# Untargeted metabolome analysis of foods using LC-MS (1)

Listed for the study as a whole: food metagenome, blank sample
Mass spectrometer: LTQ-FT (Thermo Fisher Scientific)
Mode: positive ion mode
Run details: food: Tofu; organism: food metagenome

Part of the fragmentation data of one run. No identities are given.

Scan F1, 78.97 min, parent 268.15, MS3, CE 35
(212.0481,100%),(252.1545,7%)

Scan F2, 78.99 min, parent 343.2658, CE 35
(307.3710,3%),(324.7758,9%),(325.3763,100%)

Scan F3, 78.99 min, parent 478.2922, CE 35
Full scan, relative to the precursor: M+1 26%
(337.2921,100%),(460.3036,6%)

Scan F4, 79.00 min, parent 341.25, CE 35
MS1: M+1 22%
(245.1989,2%),(247.2814,4%),(305.3362,3%),(323.2816,100%)

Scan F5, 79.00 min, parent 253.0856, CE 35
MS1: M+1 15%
(95.0220,2%),(106.9951,2%),(110.8885,6%),(118.9529,3%),(124.9537,2%),(128.9436,7%),(141.0663,7%),(144.8765,3%),(149.0377,3%),(150.9176,100%),(151.9102,2%),(152.8422,3%),(164.9628,2%),(174.9801,7%),(179.0574,5%),(179.8415,3%),(183.0501,5%),(194.1352,4%),(195.1943,8%),(197.0398,29%),(211.1452,13%),(217.2596,36%),(225.1623,27%),(238.0568,13%),(238.7287,3%),(251.1594,7%)

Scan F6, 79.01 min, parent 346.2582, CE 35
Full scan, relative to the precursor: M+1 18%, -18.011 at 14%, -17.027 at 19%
(101.0407,10%),(160.9313,11%),(183.0490,12%),(186.8725,8%),(191.0193,59%),(192.9165,12%),(204.2272,5%),(211.0353,11%),(217.2391,9%),(221.2300,5%),(235.2826,14%),(237.2007,5%),(238.8561,7%),(251.1385,13%),(261.2090,6%),(265.2372,14%),(268.8264,6%),(275.1671,50%),(292.9915,9%),(295.0639,5%),(297.3001,25%),(299.8417,13%),(308.0234,8%),(310.3614,32%),(311.2348,14%),(315.1170,5%),(328.2645,100%),(328.9539,30%)

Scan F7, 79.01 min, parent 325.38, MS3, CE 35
(95.0927,5%),(136.9375,2%),(142.8358,5%),(145.0638,3%),(154.9151,6%),(157.0556,3%),(158.8674,2%),(164.9937,3%),(168.9028,9%),(171.0718,9%),(172.9280,3%),(178.5062,3%),(181.0991,2%),(183.0540,8%),(185.0328,7%),(197.1828,7%),(209.2697,5%),(211.1836,7%),(215.1451,2%),(225.1661,8%),(228.8359,2%),(241.0605,3%),(243.4186,3%),(247.2510,37%),(265.2278,2%),(279.3609,5%),(289.3092,4%),(307.3074,100%)

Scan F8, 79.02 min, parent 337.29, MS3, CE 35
(105.0107,19%),(106.8690,6%),(109.0807,25%),(118.8629,18%),(121.0088,18%),(122.9728,26%),(125.0514,5%),(126.8984,5%),(133.0895,21%),(135.0152,24%),(137.1036,22%),(147.1348,29%),(149.1445,22%),(151.0348,10%),(153.1885,4%),(161.1820,37%),(163.0653,19%),(165.1104,17%),(167.0474,4%),(174.0692,8%),(175.1666,24%),(177.1067,14%),(186.9794,6%),(189.0830,21%),(221.2659,6%),(245.3304,51%),(263.3170,100%),(319.3237,11%)

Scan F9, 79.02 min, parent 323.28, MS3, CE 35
(118.7769,9%),(121.2354,5%),(135.0209,10%),(146.9149,5%),(151.0194,6%),(152.9930,9%),(154.9564,6%),(163.1477,11%),(169.2269,13%),(171.0885,5%),(182.9670,7%),(185.1693,5%),(195.1920,4%),(197.1713,12%),(199.0755,13%),(203.1397,5%),(205.3882,12%),(223.2388,5%),(226.8924,5%),(245.2198,22%),(247.2553,16%),(265.2196,7%),(277.4795,7%),(281.3418,8%),(287.1443,5%),(294.9453,5%),(295.6979,6%),(305.2936,100%)

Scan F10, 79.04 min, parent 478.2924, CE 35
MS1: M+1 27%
(337.2859,100%),(460.2139,5%)

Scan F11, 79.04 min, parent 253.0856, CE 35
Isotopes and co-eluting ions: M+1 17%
(94.9325,3%),(128.9189,19%),(135.0880,4%),(151.0565,100%),(152.0942,18%),(154.9695,11%),(164.0768,4%),(167.0435,10%),(169.0951,4%),(174.9203,5%),(177.1830,12%),(179.0660,5%),(185.2122,8%),(191.1036,5%),(193.0991,6%),(197.1370,11%),(199.1646,6%),(207.0348,9%),(210.1239,4%),(211.1613,4%),(217.1058,49%),(224.2717,5%),(225.1760,11%),(226.1356,3%),(234.1838,8%),(235.2429,80%),(238.1594,24%),(239.0842,8%)

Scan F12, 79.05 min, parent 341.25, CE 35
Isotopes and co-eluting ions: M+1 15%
(146.9980,2%),(245.2292,2%),(247.1924,6%),(323.3559,100%)

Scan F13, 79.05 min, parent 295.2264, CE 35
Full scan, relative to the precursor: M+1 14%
(171.0515,3%),(195.0155,3%),(237.2519,2%),(241.1920,3%),(259.2200,7%),(277.2034,100%)

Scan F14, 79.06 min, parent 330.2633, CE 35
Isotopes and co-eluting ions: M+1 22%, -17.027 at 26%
(160.8090,9%),(163.1325,4%),(195.0984,19%),(212.8819,56%),(228.0133,8%),(250.8539,5%),(251.9708,6%),(257.1207,7%),(266.2094,4%),(274.1089,8%),(276.2363,3%),(281.2131,24%),(285.1563,10%),(289.0702,21%),(292.1459,7%),(295.2405,100%),(296.2181,4%),(299.3127,11%),(312.3018,36%),(313.3181,17%),(320.9280,27%)

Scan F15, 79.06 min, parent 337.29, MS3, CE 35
(104.9871,17%),(106.9113,25%),(108.9423,15%),(110.8665,10%),(118.9462,9%),(121.0282,26%),(122.9422,24%),(132.9156,26%),(135.0322,35%),(137.0495,19%),(139.0139,20%),(147.0300,29%),(149.0885,27%),(151.0516,16%),(161.1218,33%),(163.0686,22%),(164.9973,11%),(175.2024,40%),(177.0551,9%),(179.2040,11%),(189.2061,17%),(193.2183,7%),(203.1635,8%),(226.7881,6%),(245.2216,54%),(263.2516,100%),(277.3539,7%),(319.4063,6%)

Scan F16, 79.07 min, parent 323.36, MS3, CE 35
(107.0401,12%),(108.8978,11%),(115.0955,9%),(120.9439,24%),(135.0971,10%),(146.9333,19%),(149.1247,24%),(151.1394,12%),(159.1468,20%),(161.3602,16%),(163.1510,32%),(168.9673,19%),(171.2726,26%),(183.0266,58%),(187.3474,12%),(195.0023,10%),(197.0306,35%),(213.1422,9%),(233.4425,15%),(235.0657,10%),(245.2004,41%),(247.2683,39%),(253.0140,15%),(260.7737,11%),(277.2133,9%),(281.1542,35%),(287.1204,11%),(305.2321,100%)

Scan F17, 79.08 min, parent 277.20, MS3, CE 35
(81.0994,12%),(105.0998,6%),(107.1584,6%),(111.0999,13%),(130.9895,4%),(133.2238,8%),(136.9576,7%),(141.1429,5%),(145.0240,22%),(148.9295,29%),(159.0844,22%),(164.9695,52%),(175.0237,40%),(177.2222,11%),(179.1856,17%),(181.2943,8%),(182.9235,6%),(185.1041,8%),(189.0745,11%),(204.9398,4%),(207.1362,30%),(215.1792,11%),(217.1250,9%),(219.0625,15%),(221.2447,7%),(231.1528,42%),(241.1599,45%),(259.0787,100%)

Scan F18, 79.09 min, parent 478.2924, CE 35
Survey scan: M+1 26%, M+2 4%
(337.3683,100%),(460.3171,6%)

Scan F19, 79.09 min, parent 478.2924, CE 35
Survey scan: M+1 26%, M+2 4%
(338.3243,100%),(460.4964,3%),(461.3733,9%)

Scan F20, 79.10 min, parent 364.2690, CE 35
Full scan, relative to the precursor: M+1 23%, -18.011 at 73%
(119.1335,12%),(147.1773,11%),(171.1586,20%),(175.1662,9%),(205.9488,10%),(207.1871,7%),(241.2780,25%),(271.1462,36%),(314.2304,4%),(321.1633,25%),(326.1644,23%),(328.3966,22%),(329.1045,6%),(337.0957,9%),(341.3268,8%),(346.2216,100%),(347.0184,43%),(354.9454,13%)

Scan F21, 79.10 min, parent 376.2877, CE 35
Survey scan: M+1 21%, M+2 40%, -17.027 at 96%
(113.1201,5%),(151.0847,19%),(155.1917,9%),(158.8832,13%),(233.1471,6%),(254.9037,11%),(272.8786,9%),(276.1779,8%),(289.2594,15%),(291.1324,25%),(313.1172,30%),(319.1552,10%),(323.1359,19%),(330.2950,18%),(334.6636,5%),(340.7414,37%),(341.3542,100%),(345.1552,8%),(358.7909,100%),(359.4107,38%)

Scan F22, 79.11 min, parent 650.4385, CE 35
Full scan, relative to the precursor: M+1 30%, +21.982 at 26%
(184.0711,100%),(246.9997,4%),(257.8763,5%),(337.2866,16%),(338.0529,3%),(396.3894,26%),(461.4601,8%),(518.7769,4%),(559.1800,7%),(562.3679,5%),(564.7542,37%),(591.1595,4%),(619.3759,7%),(632.1102,47%),(632.7114,51%)

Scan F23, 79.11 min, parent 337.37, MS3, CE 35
(104.9585,26%),(107.0053,10%),(109.0061,25%),(110.9447,11%),(119.0139,19%),(121.0277,38%),(123.0493,28%),(133.0470,37%),(135.0423,24%),(137.2110,15%),(147.1574,23%),(149.0786,27%),(151.1254,17%),(152.8351,7%),(161.0841,33%),(163.1127,51%),(164.9366,16%),(175.1806,44%),(177.0770,11%),(179.3240,13%),(181.0929,10%),(185.1646,9%),(189.0842,30%),(203.1745,10%),(221.2084,11%),(245.2990,46%),(263.2665,100%),(319.2883,14%)

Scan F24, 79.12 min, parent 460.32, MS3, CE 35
(155.0212,35%),(173.5092,71%),(182.3076,77%),(263.4312,71%),(304.5908,29%),(323.4948,93%),(331.9794,65%),(361.0668,30%),(362.4013,100%),(380.5123,69%),(417.4193,99%)

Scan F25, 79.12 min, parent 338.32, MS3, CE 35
(109.0890,11%),(116.9354,20%),(121.0848,24%),(122.4190,25%),(123.0788,13%),(124.0207,11%),(132.8849,22%),(135.0760,14%),(136.1941,17%),(137.9080,16%),(147.9758,22%),(148.8141,19%),(160.9323,24%),(162.1426,22%),(163.1777,35%),(164.1955,40%),(175.0915,29%),(176.0893,32%),(178.3050,11%),(179.4281,27%),(180.1422,26%),(182.3267,13%),(190.6262,13%),(206.1929,14%),(246.3008,75%),(250.0397,24%),(263.2335,17%),(264.3129,100%)

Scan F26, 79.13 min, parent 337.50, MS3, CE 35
(94.9100,20%),(110.1176,33%),(122.1599,56%),(125.0110,24%),(133.2042,24%),(135.1513,73%),(147.1389,99%),(149.0372,63%),(154.0589,20%),(159.7256,34%),(161.1721,100%),(162.0851,23%),(162.9126,59%),(165.1557,14%),(174.9851,86%),(179.1788,26%),(190.3756,16%),(205.4012,33%),(220.2166,32%),(221.3389,24%),(235.0532,30%),(245.0983,13%),(246.2018,20%),(263.6509,82%),(264.3337,37%),(273.0649,32%),(301.0790,17%),(302.2270,42%)

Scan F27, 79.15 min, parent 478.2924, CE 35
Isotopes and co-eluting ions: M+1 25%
(338.3686,100%),(461.1828,9%)

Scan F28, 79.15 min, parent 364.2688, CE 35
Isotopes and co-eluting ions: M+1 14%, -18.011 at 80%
(112.9457,15%),(121.0175,16%),(122.0414,32%),(123.1667,9%),(125.0670,9%),(151.1935,11%),(176.8552,12%),(187.0910,16%),(189.1335,11%),(203.0173,18%),(221.0890,8%),(237.2443,10%),(257.2985,23%),(261.2904,66%),(263.8460,11%),(276.3029,11%),(283.1031,12%),(293.1435,9%),(295.0493,10%),(307.2547,21%),(321.1528,12%),(322.8032,24%),(328.1039,31%),(328.9144,32%),(333.1242,24%),(346.1166,100%),(349.3086,13%),(355.3344,28%)

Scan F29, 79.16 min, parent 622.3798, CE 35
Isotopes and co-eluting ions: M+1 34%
(281.3451,3%),(321.1522,4%),(371.3414,8%),(389.1260,21%),(407.4535,9%),(425.1542,100%),(481.4437,10%),(522.6089,5%),(533.3636,6%),(536.4365,12%),(544.4081,5%),(587.2669,9%),(589.8741,3%),(604.4929,13%),(605.3852,6%),(612.7977,15%)

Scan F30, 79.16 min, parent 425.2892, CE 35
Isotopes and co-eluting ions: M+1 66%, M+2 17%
(148.9037,6%),(215.1331,13%),(261.1420,10%),(273.3304,4%),(275.1293,4%),(277.3031,4%),(279.2641,8%),(281.2407,4%),(293.3166,8%),(301.2307,4%),(305.2086,20%),(307.7261,8%),(315.1280,5%),(319.3853,7%),(339.1482,9%),(343.1519,13%),(345.2014,5%),(353.2894,13%),(359.1849,8%),(365.3358,11%),(370.3510,6%),(371.4162,12%),(384.2531,6%),(389.3742,60%),(406.6984,18%),(407.3575,100%),(408.3008,6%),(416.8882,8%)
